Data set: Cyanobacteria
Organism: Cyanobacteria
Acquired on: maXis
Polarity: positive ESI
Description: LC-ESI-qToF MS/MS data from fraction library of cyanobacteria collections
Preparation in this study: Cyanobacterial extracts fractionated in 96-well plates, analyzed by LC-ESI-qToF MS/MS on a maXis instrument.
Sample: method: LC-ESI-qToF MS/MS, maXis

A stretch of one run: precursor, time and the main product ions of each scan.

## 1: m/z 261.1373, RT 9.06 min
259.080 100
259.117 76
259.058 72
259.283 59
153.047 55
151.028 54
186.088 54
219.201 51
221.138 51
122.093 50

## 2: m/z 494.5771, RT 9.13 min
288.922 100
412.944 80
362.939 75
492.317 73
158.960 70
441.897 67
464.158 67
206.111 66
208.998 62
327.922 61
491.288 61
226.947 59
367.262 59
270.316 58
418.853 58
453.785 58
294.945 55
424.342 52
423.346 48
492.542 41

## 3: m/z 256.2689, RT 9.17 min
254.169 100
163.911 96
213.051 92
221.194 90
238.258 89
251.927 87
158.153 81
156.994 75
174.117 74
114.957 70
141.143 70
213.919 58

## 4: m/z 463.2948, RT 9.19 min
461.290 100
461.247 77
346.792 68
393.240 68
303.808 64
333.142 64
275.141 61
426.228 61
366.133 57
141.126 56
256.969 56
298.197 51
150.974 49
341.149 48
325.253 47

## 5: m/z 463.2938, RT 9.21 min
463.298 100
226.953 30
242.290 27
460.286 23
297.085 22
359.074 20
168.003 20
393.198 19
461.350 19
153.057 19
214.253 18
440.730 18
461.252 18
243.282 17
213.071 16

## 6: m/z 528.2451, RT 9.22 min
526.289 100
525.282 76
405.697 36
306.903 30
301.174 30
287.977 28
210.974 25
448.489 25
459.292 25
317.083 24
323.172 23
393.208 23
507.330 23
427.969 22
341.179 22
237.224 21
249.115 21
362.942 21
440.852 21
526.395 21
525.605 20
525.979 20

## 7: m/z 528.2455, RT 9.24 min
526.292 100
525.287 87
159.126 32
525.611 29
252.886 28
363.173 26
390.867 26
322.871 25
254.137 24
245.058 24
310.094 24
518.826 24
395.084 23
430.917 23
498.910 23
215.121 22
227.129 22
510.251 22
388.859 21
492.879 21
389.860 20
264.961 20
438.281 20
524.223 20
308.876 19
458.286 18
525.389 17
298.331 16

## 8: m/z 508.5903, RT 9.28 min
111.052 100
296.223 74
305.973 70
459.323 65
462.167 65
336.789 63
470.919 62
491.215 58
421.211 54
257.304 53
352.045 52
177.126 51
221.135 51
440.998 51
158.965 49
238.910 49
143.031 44
442.303 44
492.512 44
288.923 43
446.775 43
306.216 41

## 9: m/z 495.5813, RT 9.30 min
226.951 100
158.965 93
362.351 63
288.927 60
362.931 59
190.872 58
358.857 58
457.235 58
159.104 57
292.915 57
492.164 54
463.276 53
207.906 52
324.142 52
149.900 51
220.934 51
294.993 51
463.782 47
176.132 44
243.071 44
413.964 44
421.244 44
300.212 43
492.351 31

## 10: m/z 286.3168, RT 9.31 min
284.302 100
136.096 80
284.133 74
230.900 72
220.936 59
202.858 55
247.062 55
284.333 54
215.060 51
244.059 51
157.109 49
217.096 47

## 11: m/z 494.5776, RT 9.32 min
226.951 100
405.236 94
492.546 93
157.097 90
172.861 82
288.923 82
299.956 82
213.080 68
270.958 65
105.070 57
182.893 57
398.931 57
431.132 57
492.791 57
200.862 56
457.239 56
492.265 56
119.117 54
270.323 54
276.801 53
455.314 53
400.280 51
491.272 50
455.129 41

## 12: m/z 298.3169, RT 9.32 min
256.263 100
257.264 25
185.988 6
172.161 5
149.092 5
165.897 4
178.036 4
184.889 4
102.092 4
117.856 3
275.263 3
283.171 3
296.232 3

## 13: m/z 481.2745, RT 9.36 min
479.267 100
177.062 20
478.302 19
478.472 19
219.148 17
233.922 17
373.251 17
329.846 16
330.913 16
188.119 15
245.195 15
334.940 15
381.100 15
441.273 15
254.281 14
327.929 14
239.784 14
227.129 14
479.334 11

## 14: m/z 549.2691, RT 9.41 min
197.111 100
547.705 62
481.263 55
438.052 51
547.351 51
528.492 45
546.394 45
335.195 44
537.018 44
502.027 43
546.211 42
524.797 41
343.203 40
296.255 39
404.771 39
173.073 37
288.916 36
377.136 36
226.950 36
231.142 36
422.032 36
219.157 35
547.424 35
427.211 34
503.242 34
505.287 34
482.258 33
483.797 33
510.229 33
526.568 32
95.009 31
238.120 31
363.162 31
367.239 31
395.037 31
465.249 31

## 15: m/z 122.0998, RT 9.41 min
122.096 100
106.065 34
107.071 21
108.077 7
92.055 6
103.953 6

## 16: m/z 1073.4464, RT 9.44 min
568.176 100
570.174 54
569.179 32
571.178 21
572.173 9
573.167 2

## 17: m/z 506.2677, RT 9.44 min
172.116 100
173.116 26
116.053 18
437.237 14
503.386 14
370.327 12
195.060 8
99.916 8
402.189 8
117.058 8
204.086 8
504.326 8
254.141 7
433.739 7
369.198 7
459.219 7
295.181 6
300.953 6
335.184 6
449.809 6
481.292 6
206.983 6
503.284 6
421.223 6
325.354 6
288.923 6
298.276 6
347.337 6

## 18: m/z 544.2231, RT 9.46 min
246.062 100
344.277 97
369.198 97
276.927 84
541.329 83
385.292 81
133.086 76
542.307 76
381.295 74
501.296 74
248.214 72
327.194 71
480.363 71
282.943 67
226.953 66
424.210 64
267.168 62
374.093 62
418.849 60
529.375 43

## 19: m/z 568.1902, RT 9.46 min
396.060 100
414.069 90
398.062 59
397.062 57
140.144 44
415.078 43
172.117 38
226.953 38
399.064 25
116.054 24
416.070 24
395.050 23
234.039 20
417.070 19
455.118 16
451.121 15
261.249 14
236.045 13
503.857 13
121.073 12
439.449 11
294.935 11
298.036 11
367.060 11
167.019 11
465.227 11
565.305 11
319.021 10
318.097 10
166.010 10
173.120 10
362.928 10
553.145 10
252.051 10
435.382 10
530.823 10

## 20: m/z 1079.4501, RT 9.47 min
570.174 100
571.176 56
568.176 30
569.179 26
572.172 19
573.175 6
1075.414 1
1076.419 1
1077.431 1

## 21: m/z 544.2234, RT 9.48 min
177.028 100
299.095 100
541.852 96
341.127 94
404.911 94
307.992 92
330.905 92
500.490 92
255.195 88
408.857 88
419.110 88
481.244 86
356.976 84
443.215 80
371.081 78
542.285 78
530.371 74
250.915 72
534.512 72
541.285 72
372.077 66

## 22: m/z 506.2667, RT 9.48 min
172.115 100
116.053 24
173.119 11
174.114 6
381.260 4
276.155 3
232.126 3
332.214 3
248.126 3
439.227 3
130.165 3
201.147 3
105.070 3
365.163 3
127.033 3
199.173 3
379.211 3
117.054 3
205.095 3
223.111 3
265.976 3
371.154 3
371.384 3
428.215 3
324.317 3
402.181 3
489.174 3
145.102 2
177.084 2
195.110 2
303.902 2
118.048 2
307.789 2
371.341 2
270.320 2
401.243 2

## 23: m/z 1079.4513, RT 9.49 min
570.174 100
571.176 55
569.179 27
568.174 27
572.175 25
573.173 7
1075.414 2
1076.425 2
574.180 2
1077.410 1
568.251 1

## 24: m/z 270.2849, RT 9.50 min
229.219 100
171.152 93
185.128 93
203.082 89
250.089 80
268.204 72
121.062 69
190.004 67
203.022 67

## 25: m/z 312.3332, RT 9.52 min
172.038 100
183.092 94
287.039 76
310.224 76
80.970 72
310.305 67
199.027 64
275.191 61
310.119 61
199.218 60
123.114 55
212.152 55
226.956 54
269.868 52

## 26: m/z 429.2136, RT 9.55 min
218.104 100
226.951 55
219.106 23
162.039 18
220.098 15
354.814 11
311.299 11
118.048 10
410.114 10
159.968 9
386.215 9
231.090 9
172.112 9
415.256 9
426.225 9
211.847 9
259.085 9
180.950 8
158.960 8
253.196 8
427.235 8
172.088 8
427.273 8
184.893 8
289.898 8
116.050 7
301.205 7
427.307 6

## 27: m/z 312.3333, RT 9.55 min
310.310 100
250.899 72
133.987 58
296.338 58
130.120 55

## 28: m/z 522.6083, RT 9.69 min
520.579 100
184.889 83
312.303 60
485.296 60
213.083 58
318.165 56
520.320 53
157.064 52
227.201 51
502.522 51
134.088 48
444.251 48
458.857 48
149.131 47
283.352 47
489.681 47
270.319 44
271.315 44
519.831 44
391.245 43
520.370 43
361.102 42
491.285 42
495.857 42
519.214 42
225.065 41
411.861 41
298.177 40
240.268 39
283.265 39
271.342 38
440.196 38
477.958 38
515.534 38
520.539 27

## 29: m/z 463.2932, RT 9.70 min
463.296 100
239.248 29
242.922 28
394.187 26
460.244 26
305.155 26
408.253 25
240.271 24
256.873 24
377.102 23
210.099 23
393.214 23
417.128 23
226.953 22
378.188 21
256.966 19
214.177 19

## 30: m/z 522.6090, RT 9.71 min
173.079 100
225.922 60
519.287 59
496.278 52
213.077 50
520.716 50
391.308 48
520.585 46
486.774 44
388.846 43
227.199 42
184.882 41
459.267 41
488.348 40
295.201 39
301.150 39
320.863 39
463.267 39
520.519 38
518.308 37
265.963 36
267.282 36
270.313 36
181.017 35
